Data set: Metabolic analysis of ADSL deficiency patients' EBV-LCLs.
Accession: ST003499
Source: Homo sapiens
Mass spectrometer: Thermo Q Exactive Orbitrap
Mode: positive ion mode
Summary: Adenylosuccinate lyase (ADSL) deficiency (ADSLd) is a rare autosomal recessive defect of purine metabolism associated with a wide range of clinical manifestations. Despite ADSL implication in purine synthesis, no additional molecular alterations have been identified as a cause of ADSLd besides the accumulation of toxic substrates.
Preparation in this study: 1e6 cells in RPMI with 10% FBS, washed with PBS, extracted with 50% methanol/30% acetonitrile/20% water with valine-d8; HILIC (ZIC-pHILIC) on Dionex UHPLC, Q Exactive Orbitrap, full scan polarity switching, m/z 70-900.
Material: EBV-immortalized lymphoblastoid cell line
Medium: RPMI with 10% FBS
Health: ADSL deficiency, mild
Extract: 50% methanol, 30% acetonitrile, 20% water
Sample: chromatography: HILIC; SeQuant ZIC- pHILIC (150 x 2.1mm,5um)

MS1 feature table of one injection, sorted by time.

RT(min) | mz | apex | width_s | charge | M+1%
15.46 | 143.107 | 9.5e4 | 126 | - | -
15.46 | 244.079 | 8.5e4 | 52 | - | -
15.55 | 712.648 | 8.5e4 | 10 | - | -
15.57 | 432.280 | 2.1e5 | 405 | - | -
15.59 | 162.984 | 1.1e5 | 284 | - | -
15.61 | 139.050 | 1.4e5 | 54 | - | -
15.61 | 212.063 | 1.1e5 | 193 | - | -
15.63 | 98.984 | 4.0e5 | 10 | - | -
15.63 | 125.038 | 1.1e5 | 252 | - | -
15.63 | 372.186 | 9.6e4 | 26 | - | -
15.68 | 246.134 | 1.0e5 | 121 | - | -
15.70 | 252.163 | 1.4e5 | 14 | - | -
15.72 | 175.109 | 4.4e5 | 19 | - | -
15.72 | 828.757 | 8.8e4 | 22 | - | -
15.74 | 175.101 | 1.1e5 | 13 | - | -
15.76 | 175.108 | 3.4e5 | 8 | - | -
15.76 | 175.096 | 3.1e5 | 15 | - | -
15.76 | 175.144 | 3.0e5 | 11 | - | -
15.76 | 174.992 | 1.4e5 | 247 | - | -
15.76 | 141.066 | 1.3e5 | 395 | - | -
15.76 | 70.064 | 9.5e4 | 17 | - | -
15.78 | 197.101 | 3.7e5 | 15 | - | -
15.78 | 112.087 | 2.5e5 | 277 | - | -
15.78 | 368.196 | 2.3e5 | 11 | - | -
15.78 | 219.083 | 1.1e5 | 15 | - | -
15.78 | 179.107 | 1.1e5 | 269 | - | -
15.78 | 143.011 | 9.3e4 | 235 | - | -
15.78 | 70.065 | 8.8e4 | 11 | - | -
15.78 | 212.081 | 8.7e4 | 59 | - | -
15.78 | 240.170 | 8.7e4 | 16 | - | -
15.78 | 226.144 | 8.3e4 | 23 | - | -
15.80 | 130.098 | 6.4e5 | 15 | - | -
15.80 | 158.092 | 5.1e5 | 18 | - | -
15.80 | 98.984 | 4.0e5 | 5 | - | -
15.80 | 152.047 | 2.4e5 | 332 | - | -
15.80 | 212.106 | 2.1e5 | 116 | - | -
15.80 | 127.098 | 2.0e5 | 23 | - | -
15.80 | 145.108 | 2.0e5 | 19 | - | -
15.80 | 349.230 | 1.6e5 | 11 | - | -
15.80 | 173.081 | 1.3e5 | 96 | - | -
